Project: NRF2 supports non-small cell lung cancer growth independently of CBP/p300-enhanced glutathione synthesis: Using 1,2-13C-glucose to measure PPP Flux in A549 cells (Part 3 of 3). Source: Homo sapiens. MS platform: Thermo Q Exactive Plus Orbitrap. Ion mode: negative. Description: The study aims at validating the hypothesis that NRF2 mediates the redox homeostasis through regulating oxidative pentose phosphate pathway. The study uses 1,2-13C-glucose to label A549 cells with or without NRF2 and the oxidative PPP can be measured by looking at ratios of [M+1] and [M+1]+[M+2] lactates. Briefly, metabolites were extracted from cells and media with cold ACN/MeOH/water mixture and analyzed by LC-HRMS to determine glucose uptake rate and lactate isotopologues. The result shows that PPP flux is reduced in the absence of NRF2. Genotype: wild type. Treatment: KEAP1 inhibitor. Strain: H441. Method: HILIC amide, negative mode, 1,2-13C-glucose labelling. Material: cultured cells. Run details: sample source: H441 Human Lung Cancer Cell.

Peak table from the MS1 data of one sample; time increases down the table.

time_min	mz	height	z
3.16	271.061	1.1e6	-
3.16	171.831	9.2e5	-
3.16	227.032	7.0e5	-
3.16	135.970	6.8e5	-
3.16	179.055	6.6e5	-
3.16	173.003	6.6e5	-
3.16	260.062	5.9e5	-
3.16	170.023	5.7e5	-
3.16	197.807	5.1e5	-
3.16	286.050	5.1e5	-
3.16	296.029	5.0e5	-
3.16	217.108	4.5e5	-
3.16	272.055	4.4e5	-
3.16	273.068	4.3e5	-
3.16	202.108	4.1e5	-
3.16	326.760	3.8e5	-
3.16	185.045	3.5e5	-
3.17	146.982	3.0e6	-
3.17	346.872	1.8e6	-
3.17	150.986	6.7e5	-
3.17	256.236	4.3e5	-
3.17	158.081	4.2e5	-
3.17	194.993	4.1e5	-
3.17	259.040	3.4e5	-
3.17	129.091	3.2e5	-
3.17	83.024	3.2e5	-
3.17	348.869	1.8e6	-
3.17	401.078	6.2e5	-
3.17	281.249	6.1e5	-
3.17	129.055	4.7e5	-
3.17	290.993	3.6e5	-
3.17	239.077	3.6e5	-
3.17	121.028	3.3e5	-
3.18	127.000	2.4e6	-
3.18	125.899	1.6e6	-
3.18	283.264	1.6e6	1
3.18	194.905	1.3e6	-
3.18	103.002	1.2e6	-
3.18	288.986	4.3e5	-
3.18	143.107	3.4e5	-
